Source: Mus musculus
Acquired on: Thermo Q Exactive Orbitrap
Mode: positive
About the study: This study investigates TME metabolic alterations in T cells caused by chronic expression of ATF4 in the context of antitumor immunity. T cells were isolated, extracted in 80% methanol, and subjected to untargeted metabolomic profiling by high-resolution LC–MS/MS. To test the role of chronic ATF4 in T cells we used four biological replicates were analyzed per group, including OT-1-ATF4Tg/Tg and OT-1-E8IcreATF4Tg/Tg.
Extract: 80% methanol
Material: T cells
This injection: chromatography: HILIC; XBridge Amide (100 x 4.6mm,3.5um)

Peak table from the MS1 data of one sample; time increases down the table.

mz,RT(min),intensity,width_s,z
231.1238,6.16,4.5e4,35,-
121.0395,6.16,4.3e4,42,-
190.0973,6.16,4.2e4,115,-
208.1078,6.16,4.0e4,59,-
541.3471,6.16,3.5e4,19,-
309.2529,6.16,2.8e4,8,-
132.0972,6.19,5.7e5,29,-
265.1786,6.19,1.5e5,8,-
118.0827,6.19,1.3e5,25,-
546.4007,6.19,5.6e4,8,-
267.1755,6.19,4.9e4,7,-
80.9478,6.19,4.3e4,52,-
198.1599,6.19,4.1e4,19,-
180.1017,6.19,3.0e4,52,-
105.0659,6.19,2.5e4,29,-
166.0971,6.22,1.8e5,117,-
174.1487,6.22,9.9e4,8,-
484.1851,6.22,4.6e4,8,-
335.1189,6.22,3.0e4,15,-
204.1591,6.22,2.9e4,15,-
200.1753,6.24,2.0e5,8,-
261.1958,6.24,1.9e5,7,-
172.1461,6.24,1.5e5,12,-
154.1225,6.24,1.5e5,20,-
171.1589,6.24,6.9e4,12,-
184.1078,6.24,5.5e4,44,-
274.2009,6.24,4.7e4,15,-
163.0864,6.24,4.4e4,29,-
378.8497,6.24,3.5e4,7,-
142.1224,6.24,3.4e4,125,-
122.0635,6.24,3.4e4,86,-
198.1850,6.24,3.1e4,12,-
213.1130,6.24,3.0e4,20,-
190.0860,6.24,2.7e4,47,-
206.1385,6.24,2.6e4,15,-
111.0916,6.24,2.6e4,20,-
112.0757,6.24,2.6e4,22,-
158.1539,6.27,8.4e4,25,-
223.1438,6.27,3.6e4,78,-
165.1385,6.27,2.8e4,24,-
83.0637,6.27,2.7e4,13,-
143.1176,6.27,2.7e4,22,-
86.0937,6.27,2.5e4,12,-
136.1120,6.30,3.7e4,42,-
84.0443,6.30,3.2e4,69,-
128.0707,6.33,6.3e5,153,-
357.3108,6.33,1.9e5,8,2
178.1224,6.33,1.5e5,29,-
118.0818,6.33,1.3e5,46,-
153.1384,6.33,1.2e5,10,-
269.2220,6.33,1.1e5,22,-
185.1646,6.33,7.9e4,8,-
118.0943,6.33,3.4e4,54,-
113.1073,6.33,3.3e4,88,-
168.0912,6.33,3.0e4,51,-
141.1387,6.33,2.5e4,20,-
158.0925,6.33,2.3e4,10,-
142.1589,6.36,4.4e5,8,-
112.8956,6.36,4.2e5,8,-
348.3057,6.36,3.5e5,8,2
96.9218,6.36,3.2e5,7,-
132.1192,6.36,1.2e5,25,-
175.1227,6.36,1.0e5,10,-
404.2059,6.36,8.5e4,12,-
256.1752,6.36,6.8e4,10,-
115.1230,6.36,6.4e4,24,-
198.0103,6.36,6.0e4,31,-
60.0640,6.36,5.7e4,7,-
199.9698,6.36,5.4e4,44,-
91.9663,6.36,5.4e4,52,-
716.0230,6.36,4.6e4,49,-
197.9728,6.36,4.3e4,44,-
244.1906,6.36,4.3e4,68,-
183.1491,6.36,3.4e4,47,-
118.1225,6.36,2.8e4,63,-
132.1314,6.36,2.8e4,27,-
173.0838,6.39,8.5e4,7,-
166.0789,6.39,6.4e4,85,-
241.2271,6.39,6.4e4,27,-
132.0786,6.39,4.1e4,22,-
156.0806,6.39,3.7e4,19,-
123.0917,6.39,3.3e4,145,-
134.1174,6.39,3.1e4,66,-
140.1433,6.39,3.0e4,15,-
123.0998,6.39,3.0e4,40,-
187.1520,6.39,2.9e4,73,-
176.1182,6.39,2.8e4,29,-
96.0807,6.39,2.5e4,8,-
218.1496,6.39,2.3e4,20,-
118.0827,6.41,1.1e5,29,-
260.1854,6.41,7.2e4,32,-
227.1750,6.41,5.3e4,14,-
211.9841,6.41,3.3e4,51,-
166.0792,6.44,6.5e4,39,-
129.0741,6.44,5.4e4,163,-
132.1255,6.44,4.2e4,29,-
720.0169,6.44,3.8e4,44,-
194.0096,6.44,3.7e4,49,-
255.2066,6.44,3.7e4,17,-
126.0913,6.44,3.4e4,35,-
130.0975,6.44,2.8e4,52,-
188.0917,6.44,2.4e4,32,-
151.0711,6.47,8.2e4,17,-
635.5238,6.47,8.1e4,5,-
160.1160,6.47,4.9e4,37,-
365.3083,6.47,3.6e4,20,-
104.0528,6.47,2.6e4,58,-
146.1173,6.47,2.6e4,37,-
599.5476,6.50,5.5e5,9,1
139.1229,6.50,3.3e5,9,-
166.0819,6.50,1.5e5,15,-
209.9871,6.50,4.9e4,56,-
130.0652,6.50,4.4e4,327,-
132.0794,6.50,3.8e4,19,-
176.1028,6.50,2.7e4,47,-
132.0849,6.53,1.2e5,49,-
75.0998,6.53,2.6e4,32,-
241.2034,6.56,2.9e5,7,2
371.8243,6.56,7.5e4,9,2
214.1436,6.56,2.8e4,14,-
148.0425,6.56,2.6e4,15,-
393.2854,6.58,5.2e5,9,-
174.1318,6.61,9.5e4,41,-
408.8157,6.64,7.2e4,10,2
233.1171,6.64,2.6e4,20,-
253.2273,6.67,6.8e4,8,-
394.2891,6.73,1.3e5,20,-
376.2588,6.73,1.1e5,20,-
445.0547,6.73,6.1e4,31,-
162.1125,6.73,4.6e4,37,-
205.1181,6.73,4.5e4,64,-
395.0469,6.73,4.5e4,27,-
216.1423,6.73,3.4e4,46,-
739.9857,6.73,3.0e4,19,-
228.1955,6.73,2.9e4,12,-
207.1127,6.75,1.6e5,37,-
606.0616,6.75,1.5e5,17,-
308.2750,6.75,1.0e5,7,2
328.2226,6.75,5.1e4,59,-
183.0345,6.75,4.1e4,25,-
656.0678,6.75,3.8e4,24,-
873.5703,6.75,3.7e4,15,-
715.0905,6.75,3.5e4,24,-
140.0699,6.75,3.0e4,96,-
196.0067,6.75,2.8e4,41,-
186.1277,6.75,2.7e4,12,-
341.0445,6.75,2.7e4,20,-
874.0713,6.78,2.6e5,19,-
227.1387,6.78,2.1e5,101,-
220.1079,6.78,5.5e4,35,-
708.0718,6.78,5.2e4,17,-
326.2070,6.78,3.3e4,37,-
127.1232,6.78,2.4e4,12,-
79.8937,6.78,2.4e4,10,-
554.0562,6.81,2.3e5,17,-
251.1276,6.81,1.7e5,68,-
871.0754,6.81,1.5e5,22,-
733.9946,6.81,1.2e5,46,-
735.9919,6.81,1.1e5,44,-
132.1130,6.81,7.7e4,22,-
211.1076,6.81,7.2e4,57,-
220.1329,6.81,6.8e4,100,-
339.0477,6.81,6.7e4,19,-
365.3085,6.81,6.6e4,12,-
183.0764,6.81,5.9e4,61,-
737.9885,6.81,5.8e4,46,-
358.3009,6.81,5.6e4,25,-
344.0408,6.81,5.4e4,24,-
218.1210,6.81,4.8e4,79,-
662.0581,6.81,4.7e4,24,-
713.1287,6.81,4.4e4,22,-
134.0710,6.81,4.3e4,47,-
206.0922,6.81,3.7e4,39,-
105.0901,6.81,3.7e4,31,-
869.0772,6.81,3.7e4,22,-
203.0814,6.81,2.8e4,19,-
448.0506,6.84,1.7e5,19,-
876.0686,6.84,1.3e5,22,1
391.0531,6.84,1.2e5,22,-
243.1337,6.84,1.1e5,59,-
723.0505,6.84,9.8e4,19,-
289.0408,6.84,7.0e4,19,-
874.5692,6.84,5.8e4,14,-
718.0195,6.84,5.2e4,49,-
71.0371,6.84,5.1e4,31,-
190.1266,6.84,4.8e4,128,-
417.5549,6.84,4.7e4,7,-
245.1493,6.84,4.4e4,51,-
711.1312,6.84,3.7e4,22,-
365.5499,6.84,2.8e4,12,-
120.0928,6.84,2.5e4,22,-
872.0741,6.87,2.0e5,19,-
283.0495,6.87,1.9e5,19,-
819.0714,6.87,1.6e5,24,-
555.0546,6.87,1.5e5,19,1
872.5724,6.87,4.3e4,15,-
420.5498,6.87,4.2e4,14,-
213.0868,6.87,3.9e4,50,-
324.1911,6.87,3.8e4,30,-
230.0464,6.87,3.3e4,25,-
